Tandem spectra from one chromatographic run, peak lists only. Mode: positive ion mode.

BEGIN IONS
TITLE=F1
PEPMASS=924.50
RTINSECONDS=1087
480.331 11
501.243 13
502.320 15
504.338 18
518.305 26
519.184 13
520.319 17
544.338 25
545.338 10
560.312 100
561.310 33
562.314 13
902.518 12
905.521 59
906.538 33
907.495 10
907.549 15
909.525 13
916.014 12
921.016 12
921.525 23
922.019 16
END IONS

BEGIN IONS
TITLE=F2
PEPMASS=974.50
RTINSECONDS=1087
485.266 9
502.324 16
503.330 10
518.301 36
519.176 9
519.310 10
520.305 24
522.351 14
544.341 71
545.343 22
559.290 8
560.311 100
561.316 34
562.315 13
563.197 9
950.565 16
951.521 8
952.575 8
962.639 18
967.418 8
968.538 11
972.654 18
END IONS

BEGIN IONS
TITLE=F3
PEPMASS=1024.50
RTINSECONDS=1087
518.298 21
519.179 6
520.315 12
521.323 6
522.355 26
523.352 7
544.340 49
545.341 23
560.312 100
561.316 36
562.313 14
1001.687 16
1002.601 8
1002.690 16
1003.570 5
1003.694 15
1004.671 8
1012.609 10
1015.412 5
1017.686 11
1022.621 5
1022.686 5
END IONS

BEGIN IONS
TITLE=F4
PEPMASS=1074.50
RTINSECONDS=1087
518.299 15
519.306 6
520.316 11
544.334 29
545.345 10
560.310 100
561.313 35
562.309 10
1053.490 8
1054.603 7
1059.661 7
1063.648 6
1064.645 12
1065.709 10
1066.665 9
1067.652 7
1068.625 8
1068.694 9
1069.632 8
1070.736 7
1071.602 9
1072.679 7
END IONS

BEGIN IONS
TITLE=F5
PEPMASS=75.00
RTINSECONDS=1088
53.002 17
53.037 7
56.049 5
58.063 5
59.050 100
60.051 13
60.082 5
61.031 13
65.038 3
69.045 30
70.064 10
72.081 7
END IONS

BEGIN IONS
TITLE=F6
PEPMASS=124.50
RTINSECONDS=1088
58.065 50
59.049 30
59.073 14
65.037 14
67.049 5
70.067 8
71.060 5
72.081 20
73.065 24
77.038 12
89.059 5
91.054 7
93.035 7
100.077 8
106.066 11
108.080 8
114.090 16
118.086 100
119.086 18
121.030 14
122.041 10
122.096 11
END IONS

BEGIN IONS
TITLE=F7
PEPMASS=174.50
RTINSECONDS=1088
57.069 12
73.064 17
81.068 12
95.085 13
102.091 13
112.894 16
123.113 16
132.080 13
133.066 19
135.044 47
135.084 12
149.021 51
150.025 13
151.114 12
157.081 19
158.096 24
158.153 100
159.075 27
162.111 29
163.038 17
163.119 14
170.096 13
END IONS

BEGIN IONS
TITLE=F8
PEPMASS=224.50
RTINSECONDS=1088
55.054 18
57.070 18
67.054 23
81.069 28
95.086 59
109.100 30
119.087 24
123.117 26
133.101 22
149.024 69
165.054 20
165.164 40
179.142 44
183.174 100
204.139 32
205.158 90
206.164 19
207.174 18
217.111 17
219.179 18
220.184 27
222.113 19
END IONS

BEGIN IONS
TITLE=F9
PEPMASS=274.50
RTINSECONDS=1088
57.069 5
67.053 6
81.069 5
83.084 3
95.084 11
109.098 6
121.029 4
149.023 100
150.026 14
165.163 6
183.174 24
184.176 4
201.048 4
205.087 5
243.198 8
253.178 3
253.215 8
256.297 7
265.181 9
270.312 8
END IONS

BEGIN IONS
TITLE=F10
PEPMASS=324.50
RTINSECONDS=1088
88.075 17
91.052 15
106.084 35
111.114 15
119.085 18
133.102 17
147.079 100
212.234 21
255.231 29
279.230 35
295.225 20
301.219 16
304.250 14
304.297 98
305.304 29
309.179 32
311.238 17
314.333 21
316.282 91
317.283 21
319.112 34
321.238 42
END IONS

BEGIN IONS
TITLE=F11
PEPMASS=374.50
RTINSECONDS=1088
129.052 34
133.096 25
147.076 21
149.021 100
219.100 31
279.225 24
319.109 33
327.224 24
335.268 33
337.308 23
349.277 22
351.201 44
354.232 41
355.254 28
357.288 25
359.220 25
362.194 25
363.248 26
363.307 32
364.248 29
367.245 36
371.101 31
END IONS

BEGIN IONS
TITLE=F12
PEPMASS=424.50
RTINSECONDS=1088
97.063 14
133.095 12
177.125 24
266.284 17
269.191 13
279.232 43
280.234 12
297.220 13
367.296 24
377.283 21
391.282 11
395.294 100
396.297 31
401.336 18
407.280 11
409.296 16
410.302 14
411.320 15
412.335 16
413.306 67
414.301 24
419.313 13
END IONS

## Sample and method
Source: Homo sapiens
MS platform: TripleTOF 5600+
Study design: Serum metabolomics of patients with non-alcoholic steatohepatitis (NASH) and patients with hepatocellular carcinoma arising on a NASH background (NASH-HCC). The study looks for metabolites and pathways that separate the two groups.
Run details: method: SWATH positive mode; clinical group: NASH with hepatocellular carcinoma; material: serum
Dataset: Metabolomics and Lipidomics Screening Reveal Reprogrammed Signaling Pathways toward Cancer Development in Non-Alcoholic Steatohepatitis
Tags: NASH, HCC, Cancer, Metabolomics
